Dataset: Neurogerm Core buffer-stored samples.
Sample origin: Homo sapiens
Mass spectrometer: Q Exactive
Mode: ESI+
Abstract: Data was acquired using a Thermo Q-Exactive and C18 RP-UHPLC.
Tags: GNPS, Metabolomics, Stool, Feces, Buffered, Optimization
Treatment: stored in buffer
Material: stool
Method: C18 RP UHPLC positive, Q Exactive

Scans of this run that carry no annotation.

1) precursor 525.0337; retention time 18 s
{"MZ": [60.0561, 61.0532, 96.9220, 98.0116, 98.9191, 112.8959, 114.8933, 118.0139, 119.1042, 120.0109, 133.9886, 155.0807, 157.0778, 170.8546, 180.9045, 196.8779, 216.8808], "abundance": [9999, 154, 493, 536, 109, 1817, 651, 129, 1988, 122, 916, 1784, 431, 330, 181, 406, 100]}

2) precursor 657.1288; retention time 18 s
{"MZ": [60.0561, 82.0378, 98.0117, 112.8957, 119.1040, 155.0809, 157.0778, 243.9679, 303.8544], "abundance": [9999, 305, 503, 366, 2162, 1083, 832, 377, 131]}

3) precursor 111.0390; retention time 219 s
{"MZ": [56.9652, 60.0448, 69.0703, 70.0128, 72.9373, 77.9989, 79.0180, 87.0041, 88.0042, 88.0231, 89.0018, 90.9476, 96.0093, 97.0095, 97.0283, 98.0070], "abundance": [1965, 381, 163, 317, 338, 471, 3076, 9999, 1011, 2588, 208, 220, 1119, 646, 251, 153]}

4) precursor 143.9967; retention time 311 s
{"MZ": [56.9652, 70.0128, 79.0180, 80.0160, 81.0144, 84.9598, 88.0232, 89.0207, 90.0196, 91.0280, 97.0284, 102.9701, 120.0234, 120.9808, 121.9661, 122.0192], "abundance": [1090, 1099, 9999, 178, 254, 1128, 6816, 109, 183, 168, 362, 282, 138, 156, 547, 1023]}

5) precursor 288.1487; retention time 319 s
{"MZ": [69.0701, 70.0735, 84.0808, 85.0841, 86.0964, 87.0996, 112.0756, 113.0789, 115.0540, 116.0573, 135.0439, 136.0473, 137.0492, 143.0490, 144.0524, 151.0990, 152.1026, 160.0473, 171.0439, 172.0472, 173.0614, 174.0630, 201.0544, 202.0578, 203.0600, 288.1490], "abundance": [387, 150, 332, 118, 321, 143, 666, 367, 345, 363, 1431, 1335, 205, 336, 486, 116, 131, 130, 278, 552, 181, 411, 4213, 9999, 2296, 2439]}

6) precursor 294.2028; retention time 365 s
{"MZ": [112.0368, 294.2033], "abundance": [1070, 9999]}

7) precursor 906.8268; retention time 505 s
{"MZ": [90.9765, 132.1750, 158.9640, 226.9516, 294.9410, 320.6847, 362.9256, 430.9140], "abundance": [3535, 195, 4858, 9999, 224, 185, 1903, 1072]}

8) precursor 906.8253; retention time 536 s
{"MZ": [90.9766, 106.9724, 134.9331, 158.9641, 226.9515, 294.9387, 362.9260, 430.9130], "abundance": [3623, 104, 105, 5039, 9999, 461, 1533, 1164]}

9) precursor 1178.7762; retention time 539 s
{"MZ": [51.0208, 90.9767, 98.9727, 116.9143, 158.9642, 226.9312, 226.9517, 362.9270, 430.9135, 529.8413, 983.6513], "abundance": [247, 3845, 295, 313, 4072, 538, 9999, 1282, 594, 344, 418]}

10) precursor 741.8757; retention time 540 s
{"MZ": [62.0004, 62.9822, 64.9777, 90.9766, 117.1535, 129.9875, 131.0857, 158.9639, 180.8040, 197.9745, 216.9236, 226.9516, 265.9621, 335.8701, 362.9243, 401.9357, 419.1241], "abundance": [429, 726, 438, 6215, 406, 8227, 455, 5966, 438, 2527, 523, 8520, 9999, 557, 614, 1053, 493]}

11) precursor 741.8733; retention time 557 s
{"MZ": [62.9821, 90.9766, 129.9876, 158.9641, 197.9746, 226.9516, 265.9621, 319.0829, 362.9269, 607.6718], "abundance": [1340, 4855, 7499, 5361, 2020, 8080, 9999, 389, 612, 350]}

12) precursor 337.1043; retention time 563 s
{"MZ": [67.0134, 75.1021, 90.9767, 132.9873, 158.9640, 184.8890, 226.9511, 337.1047], "abundance": [521, 543, 9999, 923, 4948, 937, 1476, 8632]}

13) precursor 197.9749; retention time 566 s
{"MZ": [62.9821, 90.9765, 91.0543, 103.1082, 129.0059, 129.9876], "abundance": [9887, 1208, 383, 228, 224, 9999]}

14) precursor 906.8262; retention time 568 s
{"MZ": [76.9834, 90.9766, 158.9641, 226.9516, 294.9383, 362.9264, 391.1923, 430.9150, 560.8986, 604.8244], "abundance": [132, 3625, 4641, 9999, 256, 2162, 123, 1167, 142, 139]}
